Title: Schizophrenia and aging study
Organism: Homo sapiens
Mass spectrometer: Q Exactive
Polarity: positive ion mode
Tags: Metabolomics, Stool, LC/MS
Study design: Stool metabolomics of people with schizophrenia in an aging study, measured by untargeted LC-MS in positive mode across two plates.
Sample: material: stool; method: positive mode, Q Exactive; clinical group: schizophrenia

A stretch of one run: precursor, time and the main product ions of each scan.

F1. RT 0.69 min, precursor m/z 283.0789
[72.0810,0.029]
[81.0335,0.035]
[84.0809,0.024]
[97.0284,0.054]
[98.0598,0.031]
[113.0822,0.049]
[121.0283,0.048]
[136.0761,0.032]
[137.0795,0.028]
[184.1080,0.051]
[209.0921,0.034]
[221.0916,0.027]
[249.0873,0.026]
[250.1295,0.032]
[266.1861,0.045]
[267.1705,0.030]
[268.1283,0.030]
[283.0786,1.000]

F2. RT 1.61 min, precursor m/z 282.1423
[73.0286,0.092]
[83.0484,0.073]
[89.0594,0.088]
[91.8787,0.078]
[101.0444,0.076]
[111.0440,0.074]
[138.1741,0.070]
[146.0051,0.069]
[167.0564,0.268]
[177.0551,0.165]
[191.0741,0.083]
[210.1741,0.080]
[221.9973,0.072]
[237.0909,0.076]
[247.8260,0.079]
[274.7862,0.085]
[282.1423,1.000]

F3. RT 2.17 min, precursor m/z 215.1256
[70.0655,0.131]
[72.0810,0.146]
[86.0966,0.120]
[90.0914,0.100]
[95.0856,0.077]
[99.0441,0.099]
[109.1016,0.080]
[113.0599,0.062]
[114.0552,0.096]
[115.0868,0.065]
[153.0911,0.075]
[159.1493,0.084]
[169.0854,0.102]
[170.0814,0.099]
[170.1175,0.071]
[181.0864,0.078]
[199.1452,0.098]
[215.1254,1.000]

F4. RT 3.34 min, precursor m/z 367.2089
[69.0701,0.018]
[81.0700,0.031]
[86.0964,0.026]
[93.0697,0.021]
[95.0491,0.021]
[95.0853,0.024]
[133.1012,0.027]
[134.0965,0.030]
[145.1013,0.019]
[157.1009,0.023]
[164.0704,0.037]
[187.1117,0.026]
[287.0546,0.027]
[305.1751,0.023]
[313.1431,0.018]
[331.1895,0.020]
[349.1984,0.042]
[367.2087,1.000]

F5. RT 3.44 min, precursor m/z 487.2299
[81.0699,0.242]
[86.0965,0.194]
[93.0700,0.157]
[119.0858,0.164]
[121.1014,0.125]
[125.0962,0.114]
[133.1018,0.128]
[135.1172,0.125]
[138.0918,0.137]
[143.0859,0.168]
[145.1016,0.156]
[147.1171,0.112]
[149.0963,0.142]
[159.1172,0.127]
[192.1022,0.229]
[211.1489,0.124]
[215.1433,0.128]
[487.2301,1.000]

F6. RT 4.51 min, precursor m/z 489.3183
[67.0545,0.222]
[79.0544,0.222]
[81.0700,0.392]
[85.0284,0.231]
[93.0699,0.281]
[95.0855,0.441]
[107.0854,0.372]
[109.1013,0.366]
[119.0857,0.322]
[121.1012,0.268]
[133.1015,0.315]
[147.1172,0.215]
[159.1166,0.224]
[165.0910,0.375]
[185.1327,0.217]
[427.3190,0.204]
[471.3074,0.245]
[489.3180,1.000]

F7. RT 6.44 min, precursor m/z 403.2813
[55.0547,0.061]
[66.9104,0.055]
[67.0546,0.104]
[81.0699,0.121]
[90.9766,0.062]
[93.0699,0.070]
[95.0855,0.123]
[97.0647,0.103]
[105.0699,0.104]
[109.1013,0.112]
[121.0648,0.102]
[126.9370,0.076]
[196.8187,0.063]
[266.2502,0.068]
[266.9089,0.060]
[285.7608,0.063]
[298.1128,0.059]
[403.2819,1.000]

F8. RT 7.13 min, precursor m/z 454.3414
[62.9820,0.127]
[67.0546,0.083]
[81.0700,0.127]
[100.1358,0.069]
[100.9379,0.064]
[107.0854,0.092]
[109.1011,0.096]
[121.9618,0.077]
[123.1166,0.089]
[172.0496,0.091]
[201.1647,0.066]
[209.0787,0.078]
[251.0002,0.077]
[305.2815,0.136]
[327.2275,0.119]
[353.2451,0.073]
[415.2791,0.115]
[454.3413,1.000]

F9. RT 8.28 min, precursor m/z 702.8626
[50.0768,0.030]
[56.0828,0.028]
[59.9755,0.032]
[61.0191,0.032]
[90.9765,0.535]
[103.0300,0.034]
[158.9640,0.510]
[184.0729,0.055]
[212.8273,0.040]
[226.9512,1.000]
[293.9227,0.037]
[362.9255,0.098]
[372.2522,0.042]
[418.8602,0.040]
[490.3465,0.037]

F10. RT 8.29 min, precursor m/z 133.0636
[79.9967,0.036]
[88.0042,0.061]
[89.0019,1.000]
[90.0007,0.163]
[91.0005,0.048]
[97.0095,0.035]
[98.0072,0.445]
[99.0060,0.077]
[100.0058,0.020]
[100.0137,0.029]
[101.0115,0.023]
[107.0125,0.023]
[115.9641,0.033]
[117.9596,0.314]
[118.9674,0.043]
[119.9572,0.050]
[133.0636,0.053]

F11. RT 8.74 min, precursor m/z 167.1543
[84.9597,1.000]
[102.9702,0.136]
[120.9809,0.039]
[125.9863,0.036]
[128.0194,0.021]
[143.9969,0.043]
[146.0299,0.025]
[167.1543,0.125]

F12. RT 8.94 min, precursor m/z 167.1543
[84.9597,1.000]
[102.9702,0.147]
[120.9809,0.054]
[125.9863,0.033]
[128.0194,0.032]
[143.9969,0.042]
[146.0300,0.037]
[167.1542,0.223]
